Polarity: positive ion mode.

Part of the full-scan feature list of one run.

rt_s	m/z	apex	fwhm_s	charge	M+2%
152	523.235	4.0e3	2	3	-
152	392.674	3.2e3	2	2	-
152	556.481	2.8e3	2	-	-
152	295.128	3.0e3	2	-	-
152	695.348	2.7e3	2	2	-
153	528.268	5.7e3	4	1	-
153	396.873	4.3e3	2	3	-
153	820.901	4.4e3	3	2	-
153	533.529	3.7e3	2	-	-
153	327.201	1.7e4	2	1	-
153	344.228	1.2e4	2	-	-
153	272.936	7.7e3	4	-	-
153	560.255	3.7e3	3	3	-
153	533.281	3.5e3	2	2	-
153	365.155	2.7e3	2	-	-
154	255.945	2.0e4	240	-	-
154	147.091	4.2e3	3	-	-
154	585.053	3.0e3	2	2	-
154	653.324	1.6e4	2	1	-
154	637.311	6.3e3	2	3	-
154	346.139	6.1e3	2	2	-
154	585.299	4.3e3	2	-	-
154	644.631	3.9e3	3	3	-
154	532.650	2.9e3	2	3	-
155	372.220	3.9e3	4	2	-
155	258.133	2.7e3	3	-	-
155	630.309	2.7e3	3	-	-
155	358.197	1.1e4	2	1	-
155	526.293	9.3e3	2	-	-
155	239.966	8.8e3	14	-	-
155	526.045	8.4e3	3	2	-
155	547.757	3.4e3	3	2	-
155	701.056	2.9e3	2	3	-
155	145.001	2.8e3	6	-	-
155	472.289	1.2e4	3	2	-
155	527.289	5.3e3	2	-	-
155	723.694	2.7e3	2	3	-
156	628.821	3.4e3	3	2	-
156	246.170	1.3e4	3	-	-
156	583.277	5.4e3	2	2	-
156	494.270	3.1e3	2	2	-
156	578.430	1.5e4	3	-	-
156	770.405	8.2e3	3	1	-
156	578.803	4.4e3	4	-	-
156	776.890	4.0e3	3	3	-
156	599.782	3.7e3	2	2	-
156	627.993	3.6e3	2	-	-
156	950.285	3.5e3	3	-	-
156	627.831	3.4e3	3	3	-
156	715.792	3.2e3	2	-	-
156	924.271	3.1e3	3	-	-
156	660.629	2.0e4	3	-	-
156	661.059	1.8e4	2	-	-
156	771.068	1.7e4	3	-	-
156	578.302	1.7e4	2	-	-
156	621.318	1.6e4	3	-	-
156	709.649	1.3e4	2	1	13
156	679.067	1.2e4	2	-	-
156	578.182	1.2e4	3	2	-
156	621.195	1.2e4	3	2	-
156	924.677	1.1e4	3	-	-
156	710.509	1.1e4	2	-	-
156	661.204	1.1e4	2	-	-
156	679.211	1.0e4	2	-	-
156	924.878	1.0e4	2	-	-
156	578.554	9.9e3	3	-	-
156	792.075	9.8e3	2	-	-
156	827.751	9.7e3	2	1	-
156	660.491	9.1e3	3	1	-
156	678.926	8.9e3	3	-	-
156	993.303	8.6e3	2	1	-
156	679.353	8.6e3	3	-	-
156	924.475	8.5e3	3	-	-
156	925.077	7.4e3	3	-	-
156	791.909	7.0e3	3	3	-
156	994.103	6.8e3	3	-	-
156	452.730	6.5e3	3	2	-
156	661.344	6.5e3	3	-	-
156	834.412	6.2e3	3	3	-
156	594.312	6.1e3	2	-	-
156	777.056	5.5e3	3	-	-
156	578.056	5.5e3	2	-	-
156	621.072	5.5e3	2	-	-
156	679.499	5.2e3	2	-	-
156	834.248	5.1e3	2	3	-
156	671.776	4.8e3	3	2	-
156	670.775	4.8e3	3	-	-
156	594.437	4.6e3	2	-	-
156	587.184	4.5e3	2	-	-
156	715.357	4.4e3	2	-	-
156	925.276	4.3e3	2	-	-
156	715.507	3.8e3	3	-	-
156	993.098	3.7e3	2	-	-
156	678.779	3.7e3	3	-	-
156	777.389	3.6e3	2	-	-
156	932.463	3.6e3	2	-	-
156	932.267	3.6e3	3	-	-
156	594.560	3.6e3	2	-	-
156	950.486	3.4e3	3	-	-
156	587.313	3.2e3	2	-	-
156	715.652	3.1e3	2	-	-
156	950.086	2.9e3	2	-	-
156	587.063	2.9e3	2	2	-
156	950.696	2.8e3	2	-	-
156	791.743	2.8e3	2	-	-
156	562.294	2.7e3	3	-	-
156	679.640	2.7e3	2	-	-
156	932.065	2.6e3	3	-	-
156	666.341	2.6e3	3	-	-
156	715.210	2.6e3	3	-	-
157	710.362	2.1e4	2	-	-
157	621.449	1.5e4	3	-	-
157	621.573	1.3e4	2	-	-
157	993.502	1.2e4	2	1	-
157	993.702	1.1e4	3	-	-
157	448.188	8.8e3	2	3	-
157	993.904	8.5e3	2	-	-
157	670.922	7.2e3	3	-	-
157	792.409	6.2e3	2	-	-
157	782.569	5.9e3	3	-	-
157	671.208	5.2e3	2	-	-
157	782.408	4.7e3	3	3	-
157	642.622	4.6e3	3	-	-
157	749.391	4.4e3	2	-	-
157	782.906	4.1e3	2	-	-
157	642.482	4.0e3	2	-	-
157	621.817	3.9e3	3	-	-
157	642.335	3.7e3	3	-	-
157	594.186	3.6e3	3	2	-
157	448.855	3.3e3	3	-	-
157	711.937	3.1e3	2	-	-
157	818.415	3.0e3	3	3	-
157	715.645	3.0e3	2	-	-
157	670.637	2.9e3	2	-	-
157	695.070	2.8e3	2	-	-
157	712.082	2.7e3	3	-	-
157	749.225	3.8e3	2	3	-
157	671.350	3.3e3	3	-	-
157	642.769	2.7e3	3	-	-
157	745.418	2.1e4	2	1	-
157	392.186	9.6e3	2	2	-
157	373.213	7.4e3	3	2	-
157	384.201	4.1e3	2	-	-
157	395.193	3.3e3	2	-	-
157	261.795	3.1e3	2	-	-
158	442.590	7.0e3	2	3	-
158	574.696	5.4e3	2	-	-
158	574.292	4.8e3	2	-	-
158	574.497	6.8e3	2	-	-
158	456.846	5.7e3	2	-	-
158	570.806	4.5e3	2	2	-
158	574.894	3.9e3	2	-	-
158	717.866	3.3e3	2	2	-
158	570.556	3.1e3	3	2	-
158	718.115	2.8e3	2	-	-
158	456.648	4.6e3	2	-	-
158	677.494	4.4e3	2	-	-
158	457.048	3.8e3	2	-	-
158	343.232	2.8e3	2	-	-
159	677.639	4.0e3	3	-	-
159	677.352	3.7e3	3	1	-
159	791.358	3.5e3	2	2	-
159	285.207	3.4e3	2	-	-
159	507.936	3.1e3	3	3	-
159	790.243	3.0e3	2	3	-
159	236.999	2.8e3	3	-	-
159	592.939	2.7e3	2	-	-
159	733.841	2.6e3	2	2	-
159	593.059	2.6e3	2	-	-
159	239.969	8.2e3	5	-	-
159	190.089	3.2e3	2	-	-
159	391.948	4.8e3	2	2	-
160	388.253	1.8e4	2	1	-
160	393.209	1.8e4	2	1	-
160	371.224	8.5e3	2	-	-
160	177.138	3.4e3	6	-	-
160	593.906	8.7e3	2	-	-
160	594.107	7.6e3	2	-	-
160	519.766	4.6e3	2	2	-
160	495.258	3.9e3	3	-	-
160	742.132	3.8e3	2	2	-
160	742.383	3.7e3	3	-	-
160	440.249	3.4e3	3	-	-
160	271.916	3.2e3	6	-	-
160	282.903	3.1e3	4	-	-
160	409.180	2.7e3	2	-	-
160	231.907	5.0e3	15	-	-
160	593.707	4.8e3	3	-	-
160	638.299	3.4e3	3	3	-
160	379.203	3.1e3	3	2	-
160	658.354	2.9e3	3	3	-
160	495.090	2.8e3	3	-	-
160	129.979	2.7e3	3	-	-
161	699.357	1.2e4	3	2	-
161	667.091	8.2e3	2	-	-
161	713.427	8.2e3	2	1	-
161	357.219	7.7e3	2	2	-
161	666.846	5.9e3	2	2	-
161	494.268	5.1e3	3	-	-
161	494.017	4.2e3	3	2	-
